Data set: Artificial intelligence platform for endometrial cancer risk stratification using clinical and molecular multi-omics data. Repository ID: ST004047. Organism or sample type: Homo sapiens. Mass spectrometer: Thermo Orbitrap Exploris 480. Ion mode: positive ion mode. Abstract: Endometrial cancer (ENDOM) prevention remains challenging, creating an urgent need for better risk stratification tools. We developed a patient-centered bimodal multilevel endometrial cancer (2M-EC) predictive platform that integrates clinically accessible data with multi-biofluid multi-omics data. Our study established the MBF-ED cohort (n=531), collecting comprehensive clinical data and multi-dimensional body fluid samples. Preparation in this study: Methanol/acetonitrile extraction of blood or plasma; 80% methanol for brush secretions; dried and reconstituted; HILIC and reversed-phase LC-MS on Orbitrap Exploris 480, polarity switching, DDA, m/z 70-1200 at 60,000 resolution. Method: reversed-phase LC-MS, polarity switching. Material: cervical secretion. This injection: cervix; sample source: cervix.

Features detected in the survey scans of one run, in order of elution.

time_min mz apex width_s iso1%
7.62 118.086 4.0e5 7 -
7.62 221.223 3.6e5 5 -
7.63 118.117 5.1e5 24 -
7.64 507.377 3.3e6 7 36
7.64 489.366 2.1e6 7 36
7.64 467.384 2.0e6 4 27
7.64 107.967 1.8e6 58 -
7.64 449.374 1.6e6 13 -
7.64 485.395 8.8e5 6 -
7.64 396.420 4.9e5 3 -
7.64 435.358 4.0e5 3 -
7.65 372.311 4.0e6 3 -
7.65 292.225 3.1e6 4 -
7.65 103.125 6.9e5 44 -
7.65 617.179 3.5e5 4 -
7.66 270.243 2.2e6 4 -
7.66 249.185 1.9e6 3 -
7.66 136.062 4.6e5 10 -
7.68 455.159 2.6e6 4 -
7.68 119.086 2.3e6 5 -
7.70 352.296 3.3e6 5 30
7.70 249.222 1.5e6 4 -
7.70 752.514 5.3e5 3 -
7.70 115.136 4.3e5 9 -
7.71 81.070 4.0e6 5 -
7.71 109.101 2.9e6 4 -
7.71 288.254 2.0e6 3 -
7.71 170.154 2.0e6 4 -
7.71 91.054 1.9e6 5 -
7.71 121.101 1.7e6 3 -
7.71 142.123 1.7e6 5 -
7.71 163.148 1.5e6 3 -
7.71 196.170 1.4e6 4 -
7.71 660.489 1.2e6 4 -
7.71 219.211 1.2e6 3 -
7.71 168.138 9.5e5 3 -
7.71 193.159 7.8e5 3 -
7.71 177.164 6.9e5 3 -
7.71 159.149 5.8e5 9 -
7.72 356.327 4.1e6 5 26
7.72 198.185 3.1e6 4 -
7.72 184.170 3.0e6 4 -
7.72 336.230 2.9e6 4 20
7.72 123.117 1.8e6 4 -
7.72 161.132 1.8e6 4 -
7.72 224.201 1.7e6 4 -
7.72 179.179 1.7e6 4 -
7.72 189.164 1.7e6 4 -
7.72 212.201 1.6e6 4 -
7.72 165.164 1.5e6 3 -
7.72 128.107 1.3e6 4 -
7.72 179.143 1.1e6 4 -
7.72 182.154 9.5e5 3 -
7.72 79.054 7.3e5 3 -
7.72 137.132 6.2e5 3 -
7.73 236.242 4.8e5 10 -
7.74 616.463 1.6e6 3 -
7.75 482.381 1.9e6 4 -
7.75 419.363 9.0e5 3 -
7.75 805.556 8.6e5 7 -
7.75 664.463 7.7e5 3 -
7.76 292.225 1.5e6 3 -
7.76 270.243 8.1e5 3 -
7.76 809.589 4.7e5 3 -
7.77 572.437 2.2e6 3 -
7.77 620.437 1.1e6 3 -
7.81 528.411 3.2e6 3 -
7.81 254.248 3.0e6 3 -
7.81 613.491 2.9e6 3 -
7.81 135.117 2.8e6 4 -
7.81 127.112 1.8e6 3 -
7.81 209.154 1.2e6 3 -
7.81 483.380 1.0e6 25 -
7.81 450.377 5.5e5 5 -
7.82 398.327 1.6e6 5 -
7.83 433.379 2.4e6 5 -
7.84 397.201 1.9e6 5 -
7.84 454.353 1.3e6 5 -
7.84 532.384 1.2e6 5 -
7.85 332.316 3.3e6 5 -
7.85 484.384 3.0e6 4 -
7.85 542.324 1.1e6 3 -
7.85 491.382 1.1e6 3 -
7.85 494.345 8.0e5 6 -
7.86 83.060 8.7e5 45 -
7.86 533.391 7.2e5 7 -
7.87 184.170 4.4e6 5 -
7.87 141.127 2.7e6 3 -
7.87 405.233 2.2e6 6 -
7.87 139.112 1.8e6 4 -
7.87 480.334 1.7e6 4 -
7.87 306.240 1.5e6 3 -
7.87 403.218 1.2e6 8 -
7.87 86.060 8.1e5 4 -
7.88 156.138 4.3e6 4 -
7.88 559.520 4.1e6 3 -
7.88 91.054 3.7e6 5 -
7.88 189.164 3.7e6 4 -
7.88 165.164 3.5e6 3 -
7.88 161.133 3.4e6 5 -
7.88 123.117 3.2e6 5 -
7.88 153.127 3.0e6 5 -
7.88 179.180 3.0e6 3 -
7.88 440.358 2.8e6 3 -
7.88 181.159 2.8e6 4 -
7.88 356.327 2.8e6 5 -
7.88 119.086 2.7e6 3 -
7.88 163.148 2.5e6 5 -
7.88 142.123 2.5e6 5 -
7.88 224.201 2.4e6 5 -
7.88 336.230 2.4e6 5 -
7.88 147.117 2.2e6 6 -
7.88 262.253 2.1e6 4 -
7.88 83.086 2.0e6 6 -
7.88 165.127 1.9e6 7 -
7.88 196.170 1.8e6 5 -
7.88 518.324 1.8e6 3 -
7.88 93.070 1.8e6 5 -
7.88 79.054 1.8e6 5 -
7.88 114.091 1.7e6 6 -
7.88 167.034 1.7e6 3 -
7.88 179.143 1.6e6 5 -
7.88 369.206 1.5e6 3 -
7.88 133.101 1.5e6 5 -
7.88 100.076 1.4e6 5 -
7.88 151.148 1.2e6 4 -
7.88 137.096 1.1e6 3 -
7.88 203.180 1.0e6 5 -
7.88 177.164 9.8e5 4 -
7.88 304.284 8.5e5 3 -
7.90 121.101 4.0e6 4 -
7.90 170.154 3.5e6 5 -
7.90 175.148 3.5e6 4 -
7.90 297.243 3.0e6 3 -
7.90 210.185 2.8e6 4 -
7.90 107.086 2.8e6 4 -
7.90 219.211 2.1e6 6 -
7.90 105.070 2.1e6 5 -
7.90 128.107 2.0e6 3 -
7.90 212.201 1.8e6 5 -
7.90 397.379 1.8e6 10 -
7.90 182.154 1.8e6 3 -
7.90 238.217 1.6e6 4 -
7.90 260.238 1.6e6 4 -
7.90 137.132 1.5e6 4 -
7.90 302.269 1.5e6 5 -
7.90 193.159 1.4e6 5 -
7.90 168.138 1.3e6 5 -
7.90 268.264 1.3e6 3 -
7.90 221.227 1.2e6 3 -
7.91 135.117 3.4e6 5 -
7.91 97.065 9.0e5 7 -
7.91 135.081 8.7e5 7 -
7.92 358.368 2.3e6 5 -
7.92 468.369 1.6e6 3 -
7.92 170.118 1.2e6 5 -
7.92 401.287 1.1e6 3 -
7.92 519.377 7.6e5 7 -
7.93 431.315 4.4e6 3 27
7.93 854.583 2.0e6 3 64
7.93 396.332 1.2e6 3 -
7.93 448.342 1.0e6 3 -
7.93 344.059 6.6e5 5 -
7.94 254.248 3.4e6 3 -
7.94 639.448 1.7e6 4 83
7.95 810.556 2.6e6 5 52
7.95 617.434 1.9e6 4 76
7.95 490.290 1.2e6 3 -
7.97 143.154 5.3e5 13 -
7.98 766.531 3.8e6 5 49
7.98 595.422 2.6e6 5 54
7.99 95.086 3.8e6 4 -
7.99 468.368 3.3e6 3 27
7.99 298.265 3.2e6 3 -
7.99 573.408 3.1e6 4 68
7.99 121.101 2.4e6 3 -
7.99 169.122 2.1e6 3 -
7.99 613.491 1.6e6 3 -
7.99 245.734 1.6e6 4 -
7.99 149.133 1.6e6 4 -
7.99 508.361 1.3e6 4 -
7.99 461.335 1.1e6 3 -
7.99 118.065 9.9e5 4 -
7.99 771.486 8.5e5 3 -
7.99 179.143 8.0e5 3 -
8.01 674.505 2.5e6 4 -
8.01 490.459 1.9e6 3 -
8.02 722.505 3.9e6 5 55
8.02 727.459 1.1e6 4 -
8.03 551.395 3.2e6 4 62
8.03 630.479 2.4e6 5 33
8.03 236.242 6.4e5 12 -
8.04 529.382 3.9e6 5 56
8.04 334.235 6.3e5 6 -
8.05 107.967 1.3e6 10 -
8.05 683.434 9.4e5 3 -
8.05 312.254 8.2e5 4 -
8.06 102.125 3.2e6 7 -
8.06 489.366 1.9e6 5 -
8.06 600.468 1.5e6 11 34
8.06 140.105 6.6e5 7 -
8.06 617.180 5.1e5 8 -
8.06 295.227 4.7e5 3 -
8.07 507.369 3.7e6 5 52
8.07 586.452 3.2e6 4 33
8.07 516.306 1.7e6 6 -
8.07 269.209 1.3e6 3 -
8.07 487.350 8.0e5 6 -
8.08 634.452 4.5e6 5 45
8.08 590.322 2.4e6 3 27
8.08 639.408 8.7e5 4 -
8.08 498.856 7.6e5 3 -
8.08 327.231 6.5e5 3 -
8.08 217.105 4.4e5 6 -
8.09 485.356 4.2e6 3 44
8.09 190.126 1.7e6 3 -
8.09 276.232 1.2e6 7 -
8.09 385.274 9.7e5 4 -
8.09 292.227 5.0e5 8 -
8.11 542.426 4.6e6 4 25
8.11 297.083 1.0e6 3 -
8.11 476.843 9.1e5 3 -
8.12 512.415 2.5e6 11 -
8.12 223.064 1.5e6 3 -
8.12 299.062 1.5e6 3 -
8.12 908.651 1.4e6 4 -
8.12 595.382 1.0e6 3 -
8.12 557.445 6.6e5 6 -
8.12 115.136 5.0e5 3 -
8.12 132.132 4.6e5 5 -
8.13 186.185 3.7e6 3 -
8.13 463.343 3.5e6 4 53
8.13 512.335 2.0e6 4 -
8.13 308.295 1.8e6 3 -
8.13 454.830 1.2e6 3 -
8.13 505.361 7.7e5 3 -
8.13 132.145 6.1e5 7 -
8.13 118.128 5.8e5 5 -
8.14 475.351 4.4e6 7 31
8.14 498.400 4.3e6 4 33
8.14 511.422 3.2e6 4 -
8.15 864.625 2.4e6 5 64
8.15 441.330 2.2e6 5 48
8.15 432.816 1.3e6 3 -
8.15 790.587 7.8e5 7 -
8.15 156.102 7.6e5 5 -
8.15 513.419 7.5e5 8 -
8.16 303.232 4.1e6 3 -
8.16 546.400 4.1e6 5 30
8.16 572.335 2.3e6 3 -
8.16 413.268 1.9e6 3 -
8.16 258.243 1.8e6 3 -
8.16 548.274 1.4e6 5 -
8.17 576.270 1.7e6 3 -
8.17 361.273 1.5e6 6 -
8.17 469.393 6.3e5 5 -
8.17 144.175 5.9e5 10 -
8.18 820.599 3.8e6 4 53
8.18 155.107 2.5e6 7 -
8.18 357.331 2.3e6 6 -
8.18 419.317 1.4e6 4 -
8.18 179.143 1.2e6 5 -
8.18 128.107 8.9e5 9 -
8.18 806.568 6.3e5 5 -
8.19 454.373 4.0e6 4 -
8.19 172.133 3.7e6 6 -
8.19 683.209 2.8e6 3 -
8.19 661.228 2.2e6 3 -
8.19 595.541 1.5e6 5 -
8.19 459.329 1.3e6 3 -
8.19 437.347 9.6e5 3 -
8.19 473.345 9.0e5 5 -
8.20 502.374 3.9e6 4 -
8.20 468.389 2.2e6 10 -
8.20 746.563 1.7e6 9 -
8.20 507.329 1.5e6 5 -
8.20 405.233 1.0e6 6 -
8.20 429.318 9.7e5 9 -
8.20 277.285 7.2e5 21 -
8.20 79.054 6.5e5 4 -
8.22 702.535 2.5e6 9 42
8.22 548.334 2.2e6 3 -
8.22 264.269 1.9e6 5 -
8.22 627.300 1.7e6 3 -
8.22 483.249 1.7e6 3 -
8.22 407.337 1.2e6 7 -
8.23 95.086 3.9e6 7 -
8.23 91.054 2.3e6 7 -
8.23 198.185 2.2e6 5 -
8.23 184.170 1.7e6 6 -
8.23 170.154 1.7e6 7 -
8.23 121.101 1.4e6 7 -
8.23 173.117 1.4e6 5 -
8.23 380.256 1.3e6 3 -
8.23 135.117 1.2e6 5 -
8.23 210.185 1.1e6 5 -
8.23 149.132 1.0e6 5 -
8.23 212.201 8.2e5 5 -
8.24 658.510 3.5e6 9 44
8.24 482.324 3.1e6 3 -
8.24 336.230 2.9e6 7 -
8.24 322.262 2.3e6 7 -
8.24 142.123 1.9e6 7 -
8.24 410.347 1.9e6 4 -
8.24 139.112 1.9e6 7 -
8.24 175.148 1.7e6 6 -
8.24 424.363 1.7e6 7 -
8.24 163.148 1.7e6 5 -
8.24 161.132 1.7e6 5 -
8.24 463.303 1.5e6 3 -
8.24 570.356 1.5e6 3 -
8.24 224.201 1.4e6 3 -
8.24 114.091 1.3e6 6 -
8.24 133.101 1.3e6 5 -
8.24 393.321 1.2e6 3 -
8.24 105.070 1.2e6 6 -
8.24 189.164 1.2e6 5 -
8.24 250.257 1.1e6 9 -
8.24 297.290 1.1e6 3 -
8.24 196.170 1.1e6 5 -
8.24 119.085 1.1e6 5 -
8.24 107.086 1.0e6 9 -
8.24 147.117 9.4e5 6 -
8.24 207.174 9.3e5 5 -
8.24 193.159 9.2e5 5 -
8.24 165.164 7.6e5 5 -
8.25 389.269 3.8e6 3 -
8.25 552.270 3.4e6 4 19
8.25 458.348 2.8e6 4 -
8.25 524.275 2.4e6 4 -
8.25 363.310 1.2e6 5 -
8.25 323.292 1.2e6 3 -
8.25 123.117 1.0e6 11 -
8.25 321.241 8.5e5 3 -
8.26 292.227 2.2e6 3 -
8.27 138.089 7.0e5 19 -
8.28 308.295 3.9e6 5 21
8.28 170.118 3.3e6 7 -
8.28 693.475 1.7e6 3 -
8.28 348.287 1.4e6 5 -
8.28 349.294 1.1e6 3 -
8.28 132.144 6.5e5 3 -
8.28 312.363 6.2e5 3 -
8.29 324.290 3.3e6 5 23
8.29 346.272 1.4e6 6 -
8.29 467.385 1.1e6 5 -
8.29 322.272 9.4e5 3 -
8.29 188.128 9.0e5 5 -
8.29 619.439 8.0e5 7 -
8.29 125.096 5.7e5 3 -
8.30 614.484 4.6e6 9 33
8.30 365.269 3.4e6 3 -
8.30 557.445 3.3e6 4 -
8.30 500.275 1.7e6 4 -
8.30 528.270 1.6e6 4 -
8.30 307.263 9.8e5 7 -
8.30 337.274 9.1e5 3 -
8.30 107.967 8.0e5 12 -
8.31 649.449 1.7e6 4 -
8.31 556.303 1.2e6 3 -
8.31 528.308 9.5e5 5 -
8.33 398.233 1.8e6 3 -
8.34 149.023 9.4e5 16 -
8.34 966.152 8.0e5 3 -
8.35 605.423 2.1e6 5 38
8.35 531.387 1.6e6 8 -
8.35 575.413 1.1e6 8 -
8.35 509.405 1.0e6 9 -
8.35 508.340 5.7e5 4 -
8.36 351.323 1.2e6 6 -
8.36 98.097 7.6e5 14 -
8.36 214.217 6.0e5 3 -
8.37 716.521 8.5e5 15 -
8.37 132.145 6.3e5 5 -
8.38 473.345 2.6e6 4 23
8.38 561.397 2.1e6 3 -
8.38 805.554 1.5e6 36 -
8.38 568.337 1.3e6 3 -
8.38 228.232 1.2e6 3 -
8.38 283.175 1.1e6 4 -
8.39 487.360 1.9e6 9 -
8.39 387.208 1.2e6 3 -
8.39 819.605 8.7e5 5 -
8.39 382.271 6.3e5 3 -
8.40 282.279 2.2e6 4 -
8.40 451.376 1.8e6 3 -
8.40 603.299 1.0e6 3 -
8.40 617.180 7.2e5 13 -
8.40 105.110 4.5e5 6 -
8.41 184.073 4.0e6 4 -
8.41 746.562 1.3e6 5 -
8.41 444.368 6.6e5 3 -
8.41 119.120 4.8e5 10 -
8.43 513.419 3.2e6 4 -
8.43 278.248 2.4e6 7 -
8.43 517.371 2.1e6 4 -
8.43 495.389 1.4e6 3 -
8.43 276.232 1.1e6 4 -
8.43 261.222 9.4e5 5 -
8.43 653.463 7.5e5 3 -
